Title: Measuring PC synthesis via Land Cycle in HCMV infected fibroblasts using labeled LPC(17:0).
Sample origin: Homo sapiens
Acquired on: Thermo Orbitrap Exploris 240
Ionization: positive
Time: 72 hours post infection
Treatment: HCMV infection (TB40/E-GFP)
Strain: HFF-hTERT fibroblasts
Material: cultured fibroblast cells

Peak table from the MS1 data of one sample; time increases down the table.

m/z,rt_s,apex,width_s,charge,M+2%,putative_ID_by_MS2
872.770,704,2.6e8,5,1,20,
956.864,704,6.6e7,4,1,24,
877.725,704,2.0e7,6,1,18,
942.848,704,1.6e7,4,1,22,
796.739,704,1.1e7,5,1,16,
914.817,704,8.0e6,4,1,20,
1727.506,704,3.9e6,3,1,76,
880.832,704,3.8e6,6,1,22,
928.832,704,2.9e6,4,1,-,
1732.460,704,2.6e6,3,1,79,
893.699,705,2.0e6,6,1,24,
801.695,705,1.1e6,6,1,13,C49H94O6 [M+Na]+
619.542,706,1.2e6,4,1,-,
900.837,706,3.1e6,4,1,22,
798.712,706,1.3e6,3,1,18,
714.618,707,4.7e6,4,1,16,CE 22:6; C49H76O2 [M+NH4]+
903.741,708,1.8e7,7,-,-,
964.739,708,4.2e6,11,1,24,
926.814,708,3.5e6,6,-,-,
971.730,708,1.5e6,6,-,-,
898.786,709,3.2e8,5,1,21,TG 54:5; C57H100O6 [M+NH4]+
982.879,709,6.4e7,6,1,25,
822.754,709,2.9e7,6,1,17,TG 48:1; C51H96O6 [M+NH4]+
968.864,709,1.5e7,6,1,22,
940.832,709,7.3e6,6,1,-,
906.848,709,6.5e6,6,1,24,
905.747,709,3.9e6,7,1,6,
925.796,709,3.1e6,6,-,-,
954.848,709,2.9e6,6,-,-,
860.770,709,2.6e6,6,1,-,TG 51:3; C54H98O6 [M+NH4]+
1779.537,709,2.2e6,4,1,84,
1784.491,709,1.8e6,5,1,81,
827.710,709,1.7e6,7,1,-,
892.833,709,1.7e6,7,1,-,
904.744,711,1.1e7,7,-,-,
927.819,711,2.1e6,6,-,-,
955.851,711,1.8e6,6,-,-,
919.715,711,1.6e6,8,1,-,
972.732,711,1.1e6,6,-,-,
926.853,711,1.2e7,4,1,22,
